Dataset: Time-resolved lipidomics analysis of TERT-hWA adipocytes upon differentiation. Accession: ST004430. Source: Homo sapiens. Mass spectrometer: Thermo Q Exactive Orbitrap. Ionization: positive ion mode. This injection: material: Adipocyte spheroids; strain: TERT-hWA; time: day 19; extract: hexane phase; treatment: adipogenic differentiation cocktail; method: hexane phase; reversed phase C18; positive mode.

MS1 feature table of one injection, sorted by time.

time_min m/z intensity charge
19.86 553.460 1.1e5 -
19.86 682.808 1.1e5 -
19.86 344.866 1.0e5 -
19.86 416.373 9.3e4 -
19.86 577.539 8.1e4 -
19.86 406.280 7.9e4 -
19.86 431.917 7.9e4 -
19.86 358.250 7.8e4 -
19.86 750.794 7.7e4 -
19.86 414.183 7.5e4 -
19.86 638.657 6.6e4 -
19.86 320.316 5.8e4 -
19.86 504.362 5.6e4 -
19.91 358.201 2.1e5 1
19.91 917.699 1.4e5 1
19.91 614.819 1.2e5 -
19.91 369.888 1.1e5 -
19.91 771.649 9.9e4 -
19.91 828.807 9.5e4 -
19.91 422.326 9.2e4 -
19.91 261.110 8.6e4 -
19.91 548.828 8.6e4 -
19.91 587.548 8.4e4 -
19.91 378.900 7.2e4 -
19.91 641.839 6.6e4 -
19.91 709.827 6.4e4 -
19.91 719.855 6.0e4 -
19.91 400.827 5.2e4 -
19.95 383.204 2.8e5 1
19.95 569.433 2.2e5 1
19.95 429.240 1.9e5 1
19.95 299.110 1.8e5 -
19.95 342.869 1.5e5 -
19.95 255.059 1.5e5 -
19.95 441.298 1.5e5 -
19.95 515.892 1.4e5 -
19.95 770.851 1.3e5 -
19.95 412.853 1.3e5 -
19.95 309.204 1.2e5 -
19.95 393.298 1.2e5 -
19.95 558.857 1.1e5 -
19.95 708.511 1.1e5 -
19.95 559.517 1.0e5 -
19.95 372.066 9.9e4 -
19.95 505.863 9.2e4 -
19.95 317.115 9.0e4 -
19.95 685.438 8.9e4 -
19.95 838.838 7.9e4 -
19.95 274.881 7.8e4 -
19.95 340.929 7.7e4 -
19.95 350.987 7.4e4 -
19.95 322.186 7.2e4 -
19.95 352.248 7.1e4 -
19.95 252.997 7.0e4 -
19.95 425.215 6.6e4 -
19.95 348.990 6.0e4 -
19.95 470.246 5.5e4 -
19.95 331.223 5.5e4 -
19.95 478.178 4.8e4 -
20.00 284.910 2.4e5 -
20.00 410.856 2.1e5 -
20.00 379.916 1.9e5 -
20.00 576.535 1.9e5 -
20.00 422.882 1.9e5 -
20.00 354.894 1.8e5 -
20.00 447.904 1.7e5 -
20.00 490.869 1.4e5 -
20.00 760.822 1.3e5 -
20.00 437.875 1.2e5 -
20.00 480.841 9.9e4 -
20.00 374.063 9.3e4 -
20.00 351.099 8.7e4 -
20.00 616.815 7.9e4 -
20.00 684.804 6.4e4 -
20.04 583.880 1.4e5 -
20.04 546.831 1.4e5 -
20.04 311.929 1.3e5 -
20.04 573.850 9.2e4 -
20.04 651.868 7.5e4 -
20.04 301.900 7.0e4 -
20.04 366.264 6.8e4 -
20.04 284.993 6.3e4 -
20.04 288.253 4.9e4 -
20.09 945.732 2.6e5 1
20.09 952.831 1.9e5 1
20.09 380.280 8.6e4 -
20.09 443.334 6.1e4 -
20.09 300.217 5.5e4 -
20.13 916.833 2.8e5 1
20.13 874.856 2.6e5 1
20.13 478.389 1.7e5 1
20.13 937.700 1.5e5 -
20.13 787.678 1.3e5 -
20.13 414.313 1.2e5 -
20.13 363.930 9.5e4 -
20.13 990.871 9.4e4 -
20.13 257.136 9.4e4 -
20.13 750.558 8.6e4 -
20.13 1083.703 8.3e4 -
20.13 400.297 5.9e4 -
